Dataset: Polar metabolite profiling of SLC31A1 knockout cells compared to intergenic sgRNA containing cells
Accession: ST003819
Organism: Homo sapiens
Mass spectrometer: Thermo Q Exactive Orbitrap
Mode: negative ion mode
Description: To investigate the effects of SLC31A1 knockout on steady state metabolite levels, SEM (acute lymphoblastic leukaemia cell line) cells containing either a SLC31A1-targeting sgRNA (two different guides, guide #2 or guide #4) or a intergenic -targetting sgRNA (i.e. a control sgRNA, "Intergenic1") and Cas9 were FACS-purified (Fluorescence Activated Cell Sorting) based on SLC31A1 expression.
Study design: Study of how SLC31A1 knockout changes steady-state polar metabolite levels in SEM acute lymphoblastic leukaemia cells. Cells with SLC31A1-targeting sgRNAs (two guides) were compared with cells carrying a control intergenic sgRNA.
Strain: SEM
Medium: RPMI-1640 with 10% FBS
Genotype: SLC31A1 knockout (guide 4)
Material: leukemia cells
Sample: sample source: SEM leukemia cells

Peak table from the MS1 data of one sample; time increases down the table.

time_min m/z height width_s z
7.03 203.037 8.0e5 6 -
7.03 140.035 4.3e5 44 -
7.03 245.067 3.8e5 16 -
7.03 139.004 3.8e5 12 -
7.03 381.970 3.3e5 8 -
7.03 323.041 2.6e5 9 -
7.03 123.056 2.3e5 43 -
7.03 273.976 1.8e5 12 -
7.03 690.031 1.8e5 12 -
7.05 198.041 8.8e5 12 -
7.05 156.030 7.0e5 14 -
7.05 289.037 3.1e5 15 -
7.05 380.985 2.8e5 41 -
7.05 188.057 2.5e5 14 -
7.05 111.045 2.0e5 13 -
7.05 200.104 1.9e5 7 -
7.07 173.026 1.5e6 6 -
7.07 204.051 1.4e6 10 1
7.07 249.061 1.1e6 15 -
7.07 593.959 1.1e6 16 1
7.07 437.074 3.6e5 35 -
7.07 172.030 2.6e5 7 -
7.07 598.992 2.5e5 10 -
7.07 418.067 1.7e5 7 -
7.07 405.084 1.7e5 7 -
7.09 247.027 1.1e6 14 -
7.09 174.041 9.7e5 14 -
7.09 419.064 6.8e5 10 -
7.09 387.038 4.7e5 9 -
7.09 231.062 4.4e5 12 -
7.09 376.058 4.2e5 13 -
7.09 301.038 3.5e5 8 -
7.09 191.056 3.0e5 17 -
7.09 134.046 2.7e5 15 -
7.09 158.046 2.5e5 31 -
7.09 275.088 2.1e5 10 -
7.09 278.983 2.0e5 10 -
7.09 394.749 1.8e5 10 -
7.09 386.042 1.8e5 6 -
7.11 377.053 1.8e6 9 1
